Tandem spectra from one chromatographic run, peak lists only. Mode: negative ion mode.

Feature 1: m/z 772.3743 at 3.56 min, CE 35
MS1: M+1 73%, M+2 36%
strong [>10%]: [94.018,100.933,115.920,121.956,146.977,158.974,230.242,246.052,275.728,315.182,337.836,490.430,543.442,571.378,594.381,665.675,726.480]

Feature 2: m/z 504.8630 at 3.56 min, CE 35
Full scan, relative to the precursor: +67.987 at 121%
strong [>10%]: [98.029,99.048,164.926,174.954,178.908,282.855,321.358,410.157]

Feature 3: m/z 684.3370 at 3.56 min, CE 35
strong [>10%]: [104.901,112.985,114.882,117.023,182.135,216.812,506.317,651.381]

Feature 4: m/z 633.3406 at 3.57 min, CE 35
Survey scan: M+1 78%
strong [>10%]: [80.607,82.390,94.384,173.400,173.409,430.838,457.837]

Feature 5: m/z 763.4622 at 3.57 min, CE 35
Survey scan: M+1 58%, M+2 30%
strong [>10%]: [311.149,381.227,627.519,717.568]
weak [<10%]: [110.074,171.833,190.804,215.154,252.796,431.298,437.523]

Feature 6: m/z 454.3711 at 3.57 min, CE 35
strong [>10%]: [101.121,112.985,166.844,215.194,344.996,356.716,361.229,375.195,393.904]

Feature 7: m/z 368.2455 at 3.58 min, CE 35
strong [>10%]: [100.004,183.049,217.846,224.076,254.050,296.096,322.758,324.092]

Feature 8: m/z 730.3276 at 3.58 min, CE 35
strong [>10%]: [91.022,100.934,131.955,158.975,165.041,177.199,195.860,201.766,223.029,235.762,324.250,358.302,455.042,462.288,552.338,594.385,684.435,700.553]

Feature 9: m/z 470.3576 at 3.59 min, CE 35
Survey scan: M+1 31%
strong [>10%]: [129.975,294.945,308.858,334.067,346.263]

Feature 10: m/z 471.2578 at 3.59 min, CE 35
strong [>10%]: [89.024,139.006,152.997,253.755,319.122,389.122]

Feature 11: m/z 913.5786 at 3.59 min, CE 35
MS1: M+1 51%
strong [>10%]: [257.153,605.383,913.580]
weak [<10%]: [168.890,210.945,220.747,226.937,246.811,262.070,277.180,298.199,347.221,370.134,433.084,725.958,832.578]

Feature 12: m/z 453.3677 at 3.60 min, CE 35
strong [>10%]: [112.985,180.912,180.972,248.899,248.959,316.886,407.362]
weak [<10%]: [88.103,180.920,223.822,257.120,315.986,405.088]

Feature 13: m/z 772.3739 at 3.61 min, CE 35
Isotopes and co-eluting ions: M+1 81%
strong [>10%]: [100.933,115.920,158.975,190.231,276.164,297.164,401.139,441.837,442.532,457.092,457.329,462.285,506.377,543.707,594.379,604.072,680.786,726.483]

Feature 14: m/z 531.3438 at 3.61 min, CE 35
strong [>10%]: [154.151,174.955,228.059,529.430]

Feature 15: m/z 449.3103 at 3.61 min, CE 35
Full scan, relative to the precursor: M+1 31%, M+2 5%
strong [>10%]: [85.000,92.859,141.103,297.086,405.347,430.235]

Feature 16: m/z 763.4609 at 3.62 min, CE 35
strong [>10%]: [104.944,104.948,116.865,143.093,170.193,171.083,265.880,313.939,381.227,627.518,717.569]

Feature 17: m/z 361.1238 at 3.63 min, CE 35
strong [>10%]: [61.988]
weak [<10%]: [147.984,315.035,339.412]

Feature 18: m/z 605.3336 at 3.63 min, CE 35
strong [>10%]: [100.933,112.985,129.975,158.974,164.127,229.881]

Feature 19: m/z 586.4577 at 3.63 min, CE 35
strong [>10%]: [121.872,213.185,233.956,462.283,497.212,540.353]

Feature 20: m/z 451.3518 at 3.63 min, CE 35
strong [>10%]: [78.106,114.860,141.103,232.056,405.347]

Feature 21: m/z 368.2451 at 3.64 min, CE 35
strong [>10%]: [114.951,141.992,199.045,220.246,224.076,226.765,251.997,268.065,296.097,324.092]

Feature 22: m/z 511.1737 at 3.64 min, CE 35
strong [>10%]: [70.072,102.956,175.837,238.931,287.187,306.856,315.061,333.071,354.412,465.168]

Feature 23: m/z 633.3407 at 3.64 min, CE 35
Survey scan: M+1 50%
strong [>10%]: [79.940,104.978,112.038,166.922,181.988,229.885,251.817,289.784]

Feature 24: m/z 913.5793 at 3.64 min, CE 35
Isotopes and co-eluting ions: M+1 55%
strong [>10%]: [257.153,605.382,913.580]
weak [<10%]: [104.066,104.917,120.130,171.869,264.254,277.179,277.268,419.739]

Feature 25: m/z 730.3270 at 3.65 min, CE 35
strong [>10%]: [100.933,107.059,115.921,138.920,145.044,158.976,166.090,200.106,249.928,462.288,552.338,568.507,594.385,684.437]

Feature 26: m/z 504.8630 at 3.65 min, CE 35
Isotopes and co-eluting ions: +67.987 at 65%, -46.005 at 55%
strong [>10%]: [93.095,121.091,135.824,150.869,164.926,176.113,186.239,232.913,440.768]

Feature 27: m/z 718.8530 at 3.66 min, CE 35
strong [>10%]: [174.956,176.040,242.943,356.093,378.920,392.343,505.594,540.445]

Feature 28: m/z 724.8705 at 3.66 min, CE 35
strong [>10%]: [112.986,195.869,244.933,248.900,271.203,292.797,317.978,384.873,417.886,446.320,491.902]

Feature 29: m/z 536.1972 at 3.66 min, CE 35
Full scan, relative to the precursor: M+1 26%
strong [>10%]: [225.999,235.181,247.081,317.341,347.890,358.095,490.191]

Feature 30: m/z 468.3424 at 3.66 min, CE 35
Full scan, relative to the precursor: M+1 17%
strong [>10%]: [70.325,92.613,124.292,132.682,138.636,173.404,173.413,223.637,268.776,270.223,299.410]
weak [<10%]: [68.365,140.730]

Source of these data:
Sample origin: Homo sapiens
Acquired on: Obitrap ID-X Tribrid
Material: tibial bone
Decomposition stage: Fresh
Clinical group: deceased body donor
Time: 2-10 days (fresh, pre-placement)
Method: HILIC, negative ESI, metabolomics
Project: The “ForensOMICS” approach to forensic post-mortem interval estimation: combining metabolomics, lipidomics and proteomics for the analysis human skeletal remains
